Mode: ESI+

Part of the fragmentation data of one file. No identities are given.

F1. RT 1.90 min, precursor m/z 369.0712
>33%: 231.054; 249.064; 291.058

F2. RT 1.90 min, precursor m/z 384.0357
>33%: 306.023

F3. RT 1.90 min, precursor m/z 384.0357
>33%: 92.025; 92.031; 306.022

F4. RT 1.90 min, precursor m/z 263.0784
>33%: 263.078 | <8%: 175.984; 176.990; 180.984

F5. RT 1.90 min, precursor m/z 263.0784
>33%: 79.022; 194.070; 224.071 | 8-33%: 92.026; 98.975; 109.101; 158.997; 177.007; 195.000; 198.956

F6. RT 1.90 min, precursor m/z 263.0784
>33%: 79.022; 194.070; 224.071 | 8-33%: 98.975; 109.101; 158.025; 177.007; 198.957

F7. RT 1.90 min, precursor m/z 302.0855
>33%: 302.085

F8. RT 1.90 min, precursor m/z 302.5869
>33%: 263.078 | 8-33%: 264.076; 268.072 | <8%: 175.984; 176.990; 180.984; 265.075

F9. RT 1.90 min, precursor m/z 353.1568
>33%: 353.157 | <8%: 353.112

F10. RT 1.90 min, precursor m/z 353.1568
>33%: 353.157 | <8%: 92.026

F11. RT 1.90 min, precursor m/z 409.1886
>33%: 409.189

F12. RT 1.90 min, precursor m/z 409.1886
>33%: 79.022 | 8-33%: 169.122 | <8%: 109.101; 151.112; 409.185

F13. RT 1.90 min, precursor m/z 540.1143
>33%: 263.078; 348.202; 353.157; 479.082; 540.114 | 8-33%: 268.072; 349.205; 428.163; 480.085; 495.077; 508.182 | <8%: 264.076; 354.160; 394.150

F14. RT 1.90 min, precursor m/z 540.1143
>33%: 191.954; 209.964; 293.985; 311.996; 384.086 | 8-33%: 92.027; 150.951; 185.965; 204.962; 341.070; 462.097; 540.114

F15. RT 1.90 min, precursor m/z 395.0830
>33%: 229.066; 268.073; 285.132; 395.083 | 8-33%: 175.984; 180.985; 190.059; 218.017; 230.065; 269.071 | <8%: 176.991; 220.014; 321.130; 338.162

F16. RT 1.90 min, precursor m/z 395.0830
>33%: 234.991; 317.069

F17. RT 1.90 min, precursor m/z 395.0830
>33%: 234.991; 317.070 | 8-33%: 92.028

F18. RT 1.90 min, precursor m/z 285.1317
>33%: 229.066; 268.073; 285.132 | 8-33%: 175.984; 180.985; 190.059; 218.017; 230.065; 269.071 | <8%: 175.993; 176.991; 220.014; 222.012; 280.177

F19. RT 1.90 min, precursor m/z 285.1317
>33%: 285.132

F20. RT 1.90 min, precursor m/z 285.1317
>33%: 285.131 | 8-33%: 92.031

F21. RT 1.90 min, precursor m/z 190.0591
>33%: 190.059 | 8-33%: 175.984; 175.993; 176.991; 180.985

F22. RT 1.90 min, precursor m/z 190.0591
>33%: 55.055; 61.012; 79.022; 92.028 | 8-33%: 98.976; 179.955

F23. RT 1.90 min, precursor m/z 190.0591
>33%: 79.022 | 8-33%: 61.011; 166.967

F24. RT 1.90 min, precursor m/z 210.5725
>33%: 190.059 | 8-33%: 175.984; 175.993; 176.991; 180.985

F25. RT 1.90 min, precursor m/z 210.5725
>33%: 55.055; 79.022; 83.086; 98.976; 154.050; 159.007; 176.990; 187.002; 195.000

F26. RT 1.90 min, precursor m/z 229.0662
>33%: 229.066 | 8-33%: 175.984; 180.985; 190.059; 218.017 | <8%: 175.993; 176.991; 220.014; 222.012

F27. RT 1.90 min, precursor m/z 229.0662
>33%: 55.055; 83.086; 98.976; 176.990; 195.000 | 8-33%: 61.012; 79.022; 116.986; 150.952; 158.997; 168.962; 190.059; 213.012 | <8%: 218.017

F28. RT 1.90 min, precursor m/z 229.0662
>33%: 55.055; 79.022; 83.086; 98.976; 150.952; 168.962; 176.990; 195.001 | 8-33%: 61.012; 116.986; 190.060; 218.016

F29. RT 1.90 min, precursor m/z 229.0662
>33%: 55.055; 61.011; 83.086; 98.976; 150.952; 168.962; 176.990; 195.000 | 8-33%: 79.022; 116.986; 190.059

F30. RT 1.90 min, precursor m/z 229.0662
>33%: 61.011; 79.022; 150.951; 168.961 | 8-33%: 55.055; 83.086; 98.975; 176.989; 195.000

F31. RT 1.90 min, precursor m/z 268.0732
>33%: 229.066; 268.073 | 8-33%: 175.984; 180.985; 190.059; 218.017; 230.065 | <8%: 175.993; 176.991; 220.014; 222.012; 231.063

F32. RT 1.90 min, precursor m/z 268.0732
>33%: 55.055; 83.086; 176.990; 190.059; 195.001; 237.011 | 8-33%: 79.022; 98.976; 116.986; 158.997 | <8%: 199.065; 213.011

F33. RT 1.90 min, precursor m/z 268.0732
>33%: 55.055; 83.086; 176.990; 190.059; 195.001; 237.011 | 8-33%: 79.022; 98.976

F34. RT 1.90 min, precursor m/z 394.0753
>33%: 229.066; 268.073; 285.132 | 8-33%: 175.984; 180.985; 190.059; 218.017; 230.065; 269.071; 367.233; 394.075 | <8%: 176.991; 321.130; 338.162

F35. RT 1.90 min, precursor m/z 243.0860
>33%: 243.086

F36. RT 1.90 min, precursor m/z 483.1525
>33%: 405.139; 483.153 | 8-33%: 406.142

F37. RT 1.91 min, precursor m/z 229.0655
>33%: 55.055; 83.086; 98.975; 150.951; 168.962; 176.989; 195.000 | 8-33%: 61.011; 79.022; 116.986; 158.997; 190.058

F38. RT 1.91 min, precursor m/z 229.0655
>33%: 55.055; 61.011; 79.022; 83.086; 150.951; 168.962; 176.989; 195.000 | 8-33%: 92.029; 98.975; 116.005; 116.986; 190.059

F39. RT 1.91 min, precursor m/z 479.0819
>33%: 303.050 | 8-33%: 479.082

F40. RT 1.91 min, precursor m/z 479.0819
>33%: 303.050 | <8%: 479.082

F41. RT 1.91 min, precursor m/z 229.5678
>33%: 190.059; 218.017 | 8-33%: 220.014; 222.012

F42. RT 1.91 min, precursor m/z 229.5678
>33%: 55.055; 83.086; 98.976; 176.990; 195.001 | 8-33%: 61.012; 79.022; 116.986; 150.952; 158.997; 168.962; 190.059; 196.004 | <8%: 134.997

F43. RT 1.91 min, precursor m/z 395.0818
>33%: 234.990; 317.069

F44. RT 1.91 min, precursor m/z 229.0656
>33%: 55.055; 83.086; 98.976; 150.951; 168.962; 176.989; 195.000 | 8-33%: 61.011; 79.022; 116.986; 120.940; 134.996; 160.057; 190.058

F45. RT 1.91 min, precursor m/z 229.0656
>33%: 55.055; 61.011; 83.086; 98.976; 150.951; 168.961; 176.990; 195.000 | 8-33%: 79.022; 116.986; 177.005; 190.058

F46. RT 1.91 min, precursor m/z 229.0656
>33%: 55.055; 61.011; 83.086; 150.951; 168.962; 176.989; 195.000 | 8-33%: 79.022; 92.026; 98.975; 190.059

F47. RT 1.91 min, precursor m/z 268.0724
>33%: 55.055; 83.086; 176.989; 190.058; 195.000; 237.010 | 8-33%: 79.022; 98.975; 158.997

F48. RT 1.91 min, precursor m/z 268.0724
>33%: 55.055; 83.086; 176.989; 190.059; 195.000; 237.011 | 8-33%: 79.022; 92.030; 98.976

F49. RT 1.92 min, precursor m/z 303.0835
>33%: 176.009; 240.987; 256.960 | 8-33%: 177.006; 191.977; 204.000; 219.010; 219.973; 247.005; 263.078; 273.962 | <8%: 183.995; 221.006; 229.065

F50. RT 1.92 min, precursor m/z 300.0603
>33%: 225.075; 261.053; 300.060

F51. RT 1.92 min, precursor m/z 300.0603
>33%: 79.022 | 8-33%: 98.975; 165.054 | <8%: 62.019; 85.029; 116.986; 151.039; 195.000; 203.023; 219.017; 221.948; 261.053; 263.025; 281.033

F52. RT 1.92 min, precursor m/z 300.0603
>33%: 79.022 | <8%: 62.019; 85.029; 98.975; 151.039; 165.054; 177.007; 195.000; 203.023; 219.017; 221.948; 261.053; 263.024; 281.033

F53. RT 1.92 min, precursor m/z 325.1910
>33%: 307.180; 325.191 | 8-33%: 81.070; 184.076; 187.002; 247.005

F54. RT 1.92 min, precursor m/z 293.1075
>33%: 293.107 | 8-33%: 210.112

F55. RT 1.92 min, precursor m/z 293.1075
>33%: 79.022; 176.990; 187.062; 195.000; 215.094; 224.099; 254.100 | 8-33%: 92.029; 98.976; 158.997; 177.007; 196.068; 245.096; 255.004

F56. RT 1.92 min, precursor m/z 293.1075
>33%: 79.022; 92.027; 215.093

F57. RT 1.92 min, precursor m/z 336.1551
>33%: 176.008; 240.987; 256.959; 301.957; 319.001 | 8-33%: 177.006; 183.995; 191.977; 204.000; 219.010; 219.972; 223.943; 247.005; 273.962

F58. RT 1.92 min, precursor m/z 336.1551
>33%: 197.975; 215.985; 257.979; 304.130; 336.155 | 8-33%: 101.950; 119.961; 179.964

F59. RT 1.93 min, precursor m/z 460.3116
>33%: 183.102; 214.123; 224.071; 228.049; 229.065; 306.191; 432.281; 460.312 | 8-33%: 215.126; 228.065; 229.047; 307.194; 433.284

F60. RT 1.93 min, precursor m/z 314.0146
>33%: 182.081; 204.064; 298.043; 314.015 | 8-33%: 299.046; 304.060

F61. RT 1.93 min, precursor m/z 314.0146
>33%: 128.071; 167.975; 185.985; 254.013; 314.015

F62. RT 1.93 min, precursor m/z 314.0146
>33%: 92.028; 128.070; 167.974; 185.985; 254.010; 314.014

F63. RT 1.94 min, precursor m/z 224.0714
>33%: 183.102; 224.071

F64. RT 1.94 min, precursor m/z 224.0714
>33%: 62.019 | 8-33%: 61.011; 79.022; 90.948; 92.027; 150.951; 151.959; 154.947; 155.975; 168.962; 172.957; 200.972

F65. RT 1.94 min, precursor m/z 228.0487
>33%: 183.102; 214.123; 224.071; 228.049 | 8-33%: 215.126

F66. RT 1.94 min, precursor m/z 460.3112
>33%: 92.028; 415.253; 460.310

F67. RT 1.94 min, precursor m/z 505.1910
>33%: 505.191

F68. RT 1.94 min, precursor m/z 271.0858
>33%: 79.022; 146.007 | 8-33%: 116.005; 184.067; 193.072

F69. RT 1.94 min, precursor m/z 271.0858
>33%: 74.097; 79.022; 116.005; 146.006

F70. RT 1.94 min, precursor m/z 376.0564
>33%: 182.081; 204.064; 298.043; 314.015; 359.013; 376.058 | 8-33%: 299.046; 304.060; 315.018; 339.070

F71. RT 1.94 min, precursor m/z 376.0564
>33%: 238.039; 256.050; 298.043 | 8-33%: 92.028; 220.030

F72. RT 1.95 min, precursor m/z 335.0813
>33%: 296.075; 335.081 | <8%: 297.075

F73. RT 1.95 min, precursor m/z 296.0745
>33%: 296.075

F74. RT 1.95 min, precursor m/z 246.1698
>33%: 246.170

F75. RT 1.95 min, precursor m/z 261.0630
>33%: 222.056; 261.063

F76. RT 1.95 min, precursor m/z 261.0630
>33%: 79.022; 147.081; 183.049; 192.054; 192.962; 193.970; 196.957; 237.960 | 8-33%: 134.956; 150.951; 158.997; 178.946; 194.999; 222.056

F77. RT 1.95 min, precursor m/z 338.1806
>33%: 338.181

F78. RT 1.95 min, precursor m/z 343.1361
>33%: 79.022; 343.135

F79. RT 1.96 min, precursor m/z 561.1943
>33%: 561.198

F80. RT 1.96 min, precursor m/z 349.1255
>33%: 349.125

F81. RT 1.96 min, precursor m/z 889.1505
>33%: 757.219; 758.222 | 8-33%: 344.170; 437.093; 476.100; 759.225; 779.200 | <8%: 261.063; 300.070; 349.126; 438.095; 477.101; 780.205; 889.151

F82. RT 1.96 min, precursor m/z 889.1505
>33%: 374.980; 392.990; 519.020; 665.074

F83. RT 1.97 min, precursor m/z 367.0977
>33%: 98.975; 133.029; 163.039

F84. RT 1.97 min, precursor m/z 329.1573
>33%: 328.154 | 8-33%: 329.157

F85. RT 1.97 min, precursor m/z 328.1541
>33%: 328.154

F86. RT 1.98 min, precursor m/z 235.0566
>33%: 116.005 | 8-33%: 79.022; 125.010; 133.101; 134.979; 152.989; 196.050; 205.056

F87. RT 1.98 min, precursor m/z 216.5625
>33%: 157.011 | 8-33%: 61.011; 116.005 | <8%: 79.021; 152.989; 180.026

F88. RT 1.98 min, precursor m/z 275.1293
>33%: 79.022; 197.117 | 8-33%: 179.107; 196.951 | <8%: 63.998; 84.081; 130.086; 135.117; 151.959; 152.960; 172.112; 195.948; 214.961; 229.134

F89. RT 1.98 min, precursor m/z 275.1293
>33%: 79.022; 197.116 | 8-33%: 90.948; 92.028; 151.959; 152.960; 194.990; 195.949; 196.950; 213.959; 214.961

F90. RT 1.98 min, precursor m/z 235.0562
>33%: 197.117; 235.056 | <8%: 198.120

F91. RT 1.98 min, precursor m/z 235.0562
>33%: 79.021; 116.005; 196.049 | 8-33%: 107.000; 125.010; 133.101; 134.978; 144.053; 152.989; 161.096; 205.055
